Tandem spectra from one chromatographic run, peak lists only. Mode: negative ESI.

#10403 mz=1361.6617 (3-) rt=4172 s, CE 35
{"peaks": {"727.441": 20, "749.717": 70, "1030.805": 53, "1317.373": 100, "1343.210": 48}}

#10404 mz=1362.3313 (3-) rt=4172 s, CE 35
{"peaks": {"1169.984": 16, "1231.868": 100, "1317.929": 12, "1346.905": 12}}

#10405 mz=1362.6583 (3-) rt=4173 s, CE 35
{"peaks": {"1240.389": 100}}

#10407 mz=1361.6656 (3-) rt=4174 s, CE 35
{"peaks": {"859.550": 18, "921.537": 17, "1199.446": 25, "1251.364": 17, "1299.741": 100, "1302.874": 72, "1331.636": 50}}

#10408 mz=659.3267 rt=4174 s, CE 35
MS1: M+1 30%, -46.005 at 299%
{"peaks": {"209.109": 29, "302.991": 40, "389.225": 22, "417.335": 38, "420.945": 11, "520.491": 15, "555.317": 26, "558.256": 16, "565.432": 28, "583.473": 21, "595.575": 18, "597.661": 27, "600.572": 15, "605.315": 17, "613.134": 59, "613.879": 24, "615.292": 100, "624.258": 18, "627.461": 31, "631.560": 17, "641.225": 23, "655.049": 31}}

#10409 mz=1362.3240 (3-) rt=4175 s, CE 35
{"peaks": {"615.397": 74, "1329.676": 100}}

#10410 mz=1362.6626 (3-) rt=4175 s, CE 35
{"peaks": {"940.456": 47, "1186.687": 25, "1317.903": 100}}

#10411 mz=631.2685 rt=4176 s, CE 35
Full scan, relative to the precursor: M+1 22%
{"peaks": {"231.101": 1, "475.418": 1, "506.274": 1, "507.284": 7, "554.366": 1, "555.305": 13, "563.366": 1, "587.398": 1, "598.486": 21, "599.285": 100, "613.102": 2}}

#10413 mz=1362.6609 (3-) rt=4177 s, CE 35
{"peaks": {"1200.631": 35, "1245.360": 33, "1268.844": 81, "1318.625": 23, "1345.834": 100}}

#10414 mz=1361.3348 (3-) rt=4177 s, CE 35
{"peaks": {"756.540": 58, "1310.719": 100}}

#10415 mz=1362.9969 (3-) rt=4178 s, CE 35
{"peaks": {"754.621": 25, "1022.316": 77, "1028.193": 100, "1333.630": 29, "1344.354": 18, "1770.169": 75}}

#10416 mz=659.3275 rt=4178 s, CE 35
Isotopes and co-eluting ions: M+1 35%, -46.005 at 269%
{"peaks": {"245.223": 22, "291.300": 13, "313.278": 26, "325.203": 21, "333.019": 20, "361.121": 35, "511.449": 19, "537.389": 15, "556.204": 29, "565.246": 81, "572.903": 26, "583.326": 64, "595.584": 47, "599.433": 42, "609.524": 15, "612.438": 34, "613.308": 84, "615.384": 100, "627.192": 61, "632.792": 52, "636.699": 25, "641.097": 38}}

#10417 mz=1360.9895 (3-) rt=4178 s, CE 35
{"peaks": {"1342.908": 100}}

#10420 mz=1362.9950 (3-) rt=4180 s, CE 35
{"peaks": {"1107.480": 100, "1315.899": 43, "1328.045": 19, "1337.746": 12}}

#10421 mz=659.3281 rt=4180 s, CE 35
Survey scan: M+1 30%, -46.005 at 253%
{"peaks": {"291.358": 5, "299.275": 3, "401.475": 7, "449.352": 5, "485.842": 4, "489.440": 3, "523.384": 6, "524.237": 12, "532.367": 8, "557.236": 4, "565.402": 13, "583.368": 100, "595.296": 9, "599.236": 7, "612.657": 5, "613.554": 21, "615.390": 19, "623.578": 15, "627.445": 51, "632.471": 6, "639.618": 3, "641.162": 18}}

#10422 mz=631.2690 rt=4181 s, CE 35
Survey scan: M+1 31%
{"peaks": {"431.249": 1, "487.546": 2, "507.313": 9, "555.306": 14, "587.409": 1, "598.404": 14, "599.295": 100, "613.107": 2}}

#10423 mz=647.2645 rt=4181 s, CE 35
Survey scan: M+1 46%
{"peaks": {"326.277": 2, "341.246": 15, "478.029": 2, "479.274": 4, "491.341": 14, "510.439": 4, "511.401": 16, "522.708": 11, "523.344": 100, "524.404": 2, "571.494": 3, "575.327": 4, "587.401": 2, "597.379": 4, "601.308": 4, "602.730": 3, "603.560": 2, "605.096": 3, "611.526": 2, "614.604": 6, "615.398": 61, "629.189": 12}}

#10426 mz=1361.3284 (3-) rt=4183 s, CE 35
{"peaks": {"1328.571": 100}}

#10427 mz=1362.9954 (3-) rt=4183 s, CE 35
{"peaks": {"1154.418": 12, "1199.192": 100, "1232.657": 31, "1311.738": 37, "1338.276": 35, "1344.682": 10}}

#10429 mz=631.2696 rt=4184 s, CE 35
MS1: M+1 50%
{"peaks": {"506.341": 1, "507.282": 5, "525.425": 1, "554.441": 2, "555.325": 12, "557.350": 3, "584.489": 1, "585.113": 2, "586.469": 2, "587.352": 3, "598.272": 9, "599.318": 100, "613.132": 2}}

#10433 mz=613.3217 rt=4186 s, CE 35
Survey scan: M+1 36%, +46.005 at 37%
{"peaks": {"211.185": 11, "212.123": 2, "252.786": 3, "277.062": 4, "317.022": 7, "359.255": 7, "360.339": 9, "377.330": 10, "419.357": 8, "429.069": 3, "430.406": 3, "447.258": 6, "448.199": 5, "449.485": 10, "539.565": 3, "552.704": 5, "570.558": 9, "571.286": 3, "578.487": 3, "595.290": 48, "596.437": 100, "597.037": 3}}

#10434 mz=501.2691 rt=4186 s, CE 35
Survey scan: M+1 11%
{"peaks": {"161.034": 2, "207.089": 53, "233.063": 3, "247.182": 11, "249.926": 3, "265.201": 7, "281.235": 3, "323.281": 3, "355.321": 2, "373.326": 6, "377.846": 4, "411.195": 9, "417.036": 2, "437.101": 11, "441.369": 2, "442.967": 2, "451.214": 5, "455.093": 100, "457.104": 10, "459.785": 4, "481.109": 3, "483.177": 14}}

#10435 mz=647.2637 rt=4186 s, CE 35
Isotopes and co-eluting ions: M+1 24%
{"peaks": {"310.997": 3, "341.274": 9, "438.310": 3, "478.431": 10, "480.323": 5, "491.367": 12, "498.414": 4, "510.154": 8, "511.334": 13, "523.209": 100, "527.571": 2, "562.915": 4, "571.560": 2, "585.383": 3, "593.915": 3, "601.297": 4, "603.282": 8, "611.230": 3, "615.363": 45, "618.293": 2, "628.718": 5, "629.435": 15}}

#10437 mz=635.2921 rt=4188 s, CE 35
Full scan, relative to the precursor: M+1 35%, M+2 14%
{"peaks": {"181.182": 5, "213.117": 5, "257.053": 20, "273.908": 3, "275.184": 100, "284.190": 2, "299.071": 29, "309.169": 4, "323.911": 3, "341.230": 3, "359.283": 18, "437.362": 2, "473.240": 2, "505.239": 4, "560.962": 4, "575.427": 5, "589.104": 15, "591.333": 7, "593.222": 7, "601.295": 3, "616.926": 3, "617.623": 7}}

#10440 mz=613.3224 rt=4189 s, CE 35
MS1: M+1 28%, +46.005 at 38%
{"peaks": {"191.128": 2, "243.301": 3, "255.146": 2, "317.140": 4, "360.365": 3, "378.118": 3, "402.121": 3, "429.455": 3, "431.407": 2, "447.307": 6, "449.363": 3, "514.334": 5, "530.090": 5, "567.818": 5, "570.069": 8, "576.242": 11, "578.770": 2, "591.786": 2, "594.561": 4, "595.479": 35, "596.457": 100, "597.557": 4}}

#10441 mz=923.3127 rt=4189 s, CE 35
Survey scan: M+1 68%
{"peaks": {"327.210": 2, "501.289": 4, "533.438": 1, "551.371": 5, "605.433": 2, "649.513": 2, "709.091": 2, "721.216": 2, "725.370": 3, "727.317": 100, "741.544": 1, "781.251": 8, "849.297": 1, "859.492": 1, "868.862": 1, "875.156": 5, "878.757": 2, "893.658": 1, "905.182": 9}}

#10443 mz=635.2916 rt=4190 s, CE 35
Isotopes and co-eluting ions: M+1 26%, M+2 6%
{"peaks": {"213.156": 2, "257.009": 25, "274.104": 4, "275.152": 100, "284.095": 6, "285.100": 3, "299.221": 22, "309.100": 3, "341.150": 2, "359.284": 10, "461.490": 2, "492.186": 3, "505.088": 3, "559.467": 2, "560.965": 2, "563.487": 2, "575.429": 12, "593.405": 4, "605.145": 2, "616.989": 2, "617.618": 4, "620.662": 2}}

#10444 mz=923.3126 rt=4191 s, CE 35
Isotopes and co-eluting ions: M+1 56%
{"peaks": {"338.315": 1, "501.293": 1, "551.328": 2, "685.408": 1, "725.391": 3, "727.320": 100, "781.297": 8, "875.163": 6, "879.568": 1, "887.150": 2, "904.580": 2, "905.243": 13}}

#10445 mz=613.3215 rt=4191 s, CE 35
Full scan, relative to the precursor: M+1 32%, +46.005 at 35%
{"peaks": {"211.083": 6, "305.232": 2, "317.335": 5, "339.250": 2, "349.380": 1, "359.287": 5, "377.299": 6, "449.549": 3, "469.166": 1, "492.347": 3, "518.253": 2, "538.953": 4, "546.205": 2, "554.619": 4, "555.662": 3, "567.691": 6, "570.050": 7, "574.288": 2, "586.893": 2, "595.286": 30, "596.393": 100, "597.805": 1}}

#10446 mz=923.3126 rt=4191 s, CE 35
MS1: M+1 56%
{"peaks": {"297.197": 2, "327.228": 1, "501.272": 3, "533.400": 3, "534.407": 2, "551.627": 2, "552.265": 2, "682.229": 1, "725.430": 3, "727.255": 100, "728.289": 96, "781.033": 4, "782.322": 4, "823.480": 3, "826.268": 3, "838.256": 2, "852.199": 2, "863.789": 1, "875.472": 3, "876.200": 11, "905.091": 4, "906.128": 18}}

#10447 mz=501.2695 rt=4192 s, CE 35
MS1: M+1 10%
{"peaks": {"159.051": 4, "160.879": 5, "201.902": 3, "207.160": 100, "247.117": 16, "275.199": 5, "295.338": 3, "312.070": 2, "327.137": 3, "339.233": 2, "355.269": 4, "367.424": 2, "385.148": 6, "397.437": 2, "421.465": 3, "436.805": 15, "437.425": 2, "455.208": 44, "457.346": 6, "469.156": 3, "470.992": 4, "483.333": 6}}

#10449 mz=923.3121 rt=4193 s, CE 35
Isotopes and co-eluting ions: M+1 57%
{"peaks": {"337.029": 1, "353.234": 2, "501.287": 2, "533.365": 2, "551.299": 4, "563.208": 1, "709.373": 1, "725.302": 7, "726.700": 4, "727.356": 100, "742.471": 1, "781.298": 8, "838.416": 1, "852.032": 2, "875.356": 10, "905.219": 15, "907.860": 2}}

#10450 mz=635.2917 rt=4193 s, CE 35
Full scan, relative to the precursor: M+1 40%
{"peaks": {"181.052": 3, "213.183": 4, "257.127": 21, "273.039": 2, "275.116": 100, "284.154": 4, "299.227": 22, "309.115": 3, "359.341": 17, "463.273": 3, "469.211": 1, "491.112": 1, "546.612": 1, "550.832": 1, "573.354": 5, "575.041": 2, "589.087": 4, "593.166": 3, "596.455": 1, "599.224": 2, "616.940": 6, "620.962": 1}}

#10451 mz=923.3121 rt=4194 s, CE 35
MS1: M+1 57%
{"peaks": {"262.999": 5, "318.025": 2, "372.111": 3, "501.290": 3, "502.224": 2, "516.738": 4, "519.392": 2, "586.886": 2, "712.749": 2, "725.071": 3, "726.180": 4, "727.366": 89, "728.425": 100, "742.394": 1, "770.328": 2, "781.305": 5, "782.378": 6, "830.752": 1, "855.990": 2, "876.379": 15, "905.349": 4, "906.260": 13}}

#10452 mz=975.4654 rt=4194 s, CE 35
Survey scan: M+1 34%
{"peaks": {"290.364": 8, "309.179": 100, "569.587": 6, "586.549": 6, "605.415": 3, "726.361": 5, "728.661": 6, "779.533": 4, "799.538": 3, "817.771": 3, "841.503": 9, "849.066": 2, "850.529": 4, "861.387": 7, "890.327": 3, "891.137": 2, "912.428": 8, "931.338": 17, "956.987": 44, "957.603": 15}}

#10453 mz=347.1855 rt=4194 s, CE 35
{"peaks": {"259.263": 3, "269.292": 1, "301.243": 3, "303.239": 100, "311.302": 1, "329.264": 12}}

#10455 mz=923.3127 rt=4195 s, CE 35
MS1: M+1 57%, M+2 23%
{"peaks": {"301.240": 2, "338.316": 2, "339.338": 2, "389.329": 3, "503.318": 2, "533.359": 3, "551.304": 2, "552.297": 4, "681.477": 1, "709.253": 2, "724.917": 3, "727.347": 35, "728.298": 100, "781.392": 1, "782.506": 3, "874.313": 3, "875.415": 3, "876.322": 7, "879.713": 2, "888.163": 2, "905.426": 4, "906.279": 9}}

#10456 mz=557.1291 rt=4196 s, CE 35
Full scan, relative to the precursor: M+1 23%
{"peaks": {"257.099": 1, "270.195": 2, "328.235": 1, "349.096": 3, "469.177": 1, "471.109": 3, "501.832": 1, "513.254": 100, "538.367": 1, "539.232": 1}}

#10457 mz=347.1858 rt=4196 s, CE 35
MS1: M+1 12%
{"peaks": {"257.162": 4, "259.249": 2, "269.185": 2, "285.276": 2, "301.231": 2, "303.250": 100, "329.250": 10}}

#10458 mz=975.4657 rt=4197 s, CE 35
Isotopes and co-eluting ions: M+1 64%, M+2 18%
{"peaks": {"291.066": 6, "308.112": 13, "309.211": 100, "363.198": 4, "475.149": 3, "602.092": 2, "647.190": 2, "695.459": 2, "725.648": 3, "745.354": 2, "787.493": 3, "806.776": 3, "839.331": 4, "845.823": 7, "855.416": 4, "883.008": 3, "929.122": 3, "929.778": 7, "931.262": 6, "944.748": 2, "957.550": 21, "958.473": 3}}

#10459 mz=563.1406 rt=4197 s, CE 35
{"peaks": {"269.053": 100, "311.210": 6, "347.373": 2, "365.316": 39, "413.187": 3, "431.262": 16, "443.182": 4, "519.115": 1, "540.504": 2, "545.382": 1}}

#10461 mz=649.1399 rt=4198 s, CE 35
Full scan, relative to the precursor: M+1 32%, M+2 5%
{"peaks": {"275.316": 3, "397.143": 8, "447.042": 1, "467.280": 3, "473.520": 12, "510.999": 2, "527.602": 3, "563.522": 7, "565.417": 2, "572.947": 3, "581.271": 3, "584.845": 1, "587.484": 9, "589.544": 3, "595.560": 8, "603.159": 5, "605.265": 100, "613.385": 5, "616.283": 6, "625.426": 2, "631.187": 8, "633.072": 3}}

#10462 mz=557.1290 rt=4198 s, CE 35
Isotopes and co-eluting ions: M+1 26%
{"peaks": {"324.943": 2, "349.182": 1, "367.427": 2, "471.221": 3, "510.955": 2, "513.220": 100, "539.481": 1}}

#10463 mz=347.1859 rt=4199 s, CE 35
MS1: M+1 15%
{"peaks": {"257.264": 4, "259.269": 2, "269.268": 1, "285.350": 1, "301.312": 2, "303.256": 100, "329.301": 8}}

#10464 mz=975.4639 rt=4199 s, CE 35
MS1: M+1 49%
{"peaks": {"275.102": 14, "307.350": 5, "308.250": 23, "309.006": 100, "325.342": 5, "329.172": 3, "513.062": 5, "605.061": 2, "620.261": 3, "635.403": 4, "651.323": 4, "675.557": 8, "678.801": 1, "694.990": 2, "845.354": 2, "885.374": 2, "895.563": 6, "931.669": 18, "939.069": 3, "943.394": 3, "957.461": 13}}

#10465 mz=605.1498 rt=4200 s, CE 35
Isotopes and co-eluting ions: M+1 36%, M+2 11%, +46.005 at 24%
{"peaks": {"267.893": 2, "269.084": 100, "282.934": 1, "311.140": 8, "401.335": 1, "431.222": 1, "443.162": 4, "445.435": 1, "455.334": 2, "473.252": 27, "532.300": 1, "545.228": 40, "561.082": 2, "563.312": 62, "569.134": 1, "586.918": 4}}

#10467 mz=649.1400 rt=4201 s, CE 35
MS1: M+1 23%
{"peaks": {"211.216": 5, "253.179": 1, "397.107": 8, "412.364": 1, "427.123": 1, "455.498": 2, "523.304": 1, "524.767": 2, "541.473": 2, "569.465": 2, "581.293": 2, "585.550": 4, "587.548": 10, "595.115": 3, "595.742": 7, "605.264": 100, "605.866": 1, "613.385": 2, "616.258": 7, "617.553": 2, "627.038": 1, "631.266": 2}}

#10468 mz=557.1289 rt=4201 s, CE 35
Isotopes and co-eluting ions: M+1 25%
{"peaks": {"308.955": 1, "349.236": 2, "471.315": 5, "497.429": 2, "513.170": 100, "539.290": 3}}

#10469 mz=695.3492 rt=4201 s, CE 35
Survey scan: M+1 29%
{"peaks": {"367.317": 4, "387.088": 7, "423.361": 6, "451.280": 8, "487.392": 6, "513.040": 10, "521.552": 6, "535.220": 12, "541.270": 6, "573.028": 5, "599.614": 4, "601.665": 6, "605.568": 5, "619.628": 5, "631.143": 41, "633.368": 11, "649.282": 100, "651.263": 42, "663.321": 34, "677.361": 17, "678.291": 5, "693.252": 7}}

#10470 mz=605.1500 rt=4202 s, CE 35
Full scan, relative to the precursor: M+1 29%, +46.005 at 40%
{"peaks": {"225.228": 1, "269.066": 100, "311.191": 9, "443.260": 8, "455.254": 1, "473.266": 23, "545.268": 32, "558.665": 3, "560.414": 3, "561.307": 3, "563.331": 58, "564.185": 1, "587.482": 2}}

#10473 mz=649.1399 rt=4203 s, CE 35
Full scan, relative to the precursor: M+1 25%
{"peaks": {"275.117": 2, "333.107": 3, "371.119": 2, "397.231": 8, "447.325": 2, "473.520": 4, "506.584": 2, "523.935": 2, "529.567": 3, "578.291": 2, "584.776": 2, "587.580": 5, "595.392": 14, "602.726": 8, "604.575": 2, "605.352": 100, "616.758": 6, "617.603": 4, "619.344": 2, "629.081": 2, "630.651": 5, "631.403": 11}}

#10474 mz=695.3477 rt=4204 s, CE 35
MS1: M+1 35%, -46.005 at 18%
{"peaks": {"243.288": 5, "330.402": 3, "379.311": 5, "397.234": 17, "465.286": 5, "550.619": 3, "553.514": 3, "583.199": 6, "591.425": 3, "599.257": 8, "609.024": 3, "610.815": 3, "622.419": 3, "627.304": 6, "631.113": 30, "648.171": 6, "649.313": 100, "651.394": 10, "661.508": 4, "663.331": 8, "666.899": 3, "677.409": 14}}

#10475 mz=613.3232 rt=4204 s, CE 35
{"peaks": {"183.217": 4, "210.984": 6, "295.219": 7, "307.147": 3, "312.264": 2, "377.344": 4, "386.078": 3, "429.204": 5, "447.229": 10, "482.757": 2, "497.227": 3, "507.315": 3, "509.115": 8, "539.210": 2, "568.716": 14, "569.418": 20, "570.349": 3, "577.554": 3, "585.353": 3, "590.881": 4, "595.410": 100, "596.693": 6}}

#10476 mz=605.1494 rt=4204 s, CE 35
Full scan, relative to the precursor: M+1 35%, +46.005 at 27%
{"peaks": {"267.990": 3, "269.073": 100, "310.985": 2, "335.195": 2, "401.381": 2, "442.972": 2, "455.401": 3, "473.178": 38, "474.093": 3, "515.961": 1, "541.226": 2, "545.268": 31, "563.233": 66, "587.253": 3}}

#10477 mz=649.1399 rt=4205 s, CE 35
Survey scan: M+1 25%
{"peaks": {"397.332": 51, "398.109": 9, "415.166": 22, "450.149": 7, "456.755": 5, "472.254": 10, "517.024": 8, "527.626": 10, "551.640": 10, "561.949": 5, "587.281": 27, "588.259": 14, "594.474": 6, "595.519": 28, "596.557": 10, "604.152": 18, "606.128": 100, "613.505": 5, "614.512": 5, "615.355": 7, "631.379": 13, "632.330": 11}}

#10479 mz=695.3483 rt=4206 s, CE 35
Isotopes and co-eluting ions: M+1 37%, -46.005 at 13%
{"peaks": {"351.009": 2, "381.366": 3, "383.807": 3, "397.205": 17, "414.987": 15, "445.668": 10, "465.238": 3, "493.285": 4, "495.205": 4, "514.531": 2, "532.420": 4, "549.593": 2, "562.806": 4, "581.522": 2, "595.945": 4, "619.545": 3, "623.532": 4, "631.060": 15, "633.591": 11, "635.375": 7, "649.370": 100, "677.489": 7}}

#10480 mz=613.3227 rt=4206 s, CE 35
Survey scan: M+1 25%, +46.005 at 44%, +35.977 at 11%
{"peaks": {"210.953": 5, "269.124": 3, "317.239": 2, "359.350": 4, "377.346": 2, "430.261": 4, "431.805": 2, "447.369": 5, "451.047": 3, "470.783": 2, "479.246": 2, "511.477": 2, "525.840": 2, "541.265": 2, "551.585": 6, "567.291": 3, "569.353": 11, "581.049": 2, "595.405": 100, "596.147": 2, "598.516": 4, "604.240": 3}}

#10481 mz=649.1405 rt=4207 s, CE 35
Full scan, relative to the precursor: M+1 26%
{"peaks": {"274.951": 25, "286.981": 10, "397.274": 59, "398.393": 10, "403.968": 10, "415.277": 32, "471.381": 8, "473.580": 34, "537.386": 11, "548.458": 7, "550.588": 8, "587.444": 16, "588.526": 9, "594.379": 8, "595.409": 8, "604.658": 14, "605.498": 30, "606.353": 100, "613.190": 20, "614.474": 7, "631.375": 13, "632.368": 27}}

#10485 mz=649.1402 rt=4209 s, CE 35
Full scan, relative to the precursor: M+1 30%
{"peaks": {"275.061": 14, "323.056": 5, "373.183": 6, "397.306": 56, "398.420": 7, "415.192": 5, "473.477": 6, "509.185": 10, "514.691": 4, "515.784": 7, "573.222": 8, "574.248": 5, "587.311": 20, "588.640": 5, "590.058": 4, "592.007": 4, "595.266": 9, "604.407": 21, "605.433": 13, "606.261": 100, "613.438": 14, "631.380": 40}}

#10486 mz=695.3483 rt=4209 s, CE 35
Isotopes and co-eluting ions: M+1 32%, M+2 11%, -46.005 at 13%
{"peaks": {"364.047": 3, "398.164": 7, "415.173": 19, "488.334": 9, "497.488": 3, "520.619": 4, "571.327": 3, "591.375": 4, "596.967": 10, "620.305": 7, "628.821": 3, "632.031": 10, "633.469": 11, "637.312": 10, "649.182": 7, "650.205": 100, "652.080": 4, "653.513": 4, "658.510": 5, "660.557": 11, "674.243": 10, "678.315": 10}}

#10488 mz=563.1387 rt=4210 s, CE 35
{"peaks": {"269.031": 100, "311.125": 3, "341.062": 2, "347.355": 1, "365.346": 37, "413.050": 1, "431.252": 24, "443.264": 3, "517.306": 2, "545.361": 1}}

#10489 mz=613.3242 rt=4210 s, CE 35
{"peaks": {"211.215": 5, "224.960": 3, "243.025": 5, "298.926": 5, "330.265": 3, "349.661": 2, "389.203": 2, "419.328": 7, "429.306": 2, "447.165": 6, "449.296": 11, "453.517": 2, "515.375": 2, "520.600": 3, "525.443": 4, "532.987": 5, "551.381": 3, "553.385": 2, "567.213": 5, "569.417": 22, "583.394": 4, "595.503": 100}}

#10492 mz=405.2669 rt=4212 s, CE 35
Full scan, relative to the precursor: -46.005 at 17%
{"peaks": {"191.072": 2, "227.250": 2, "240.881": 1, "317.317": 4, "320.717": 1, "335.299": 2, "341.388": 17, "343.196": 1, "359.232": 100, "361.215": 5, "369.306": 1, "385.038": 1, "386.991": 5}}

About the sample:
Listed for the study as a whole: Petroselinum crispum, blank sample
Acquired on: LTQ-FT (Thermo Fisher Scientific)
Sample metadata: treatment: cultivation shelf grown, 15N labeled; organism: Petroselinum crispum; cultivar: Paramount; tissue: shoot
Data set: LC-MS analysis of parsley
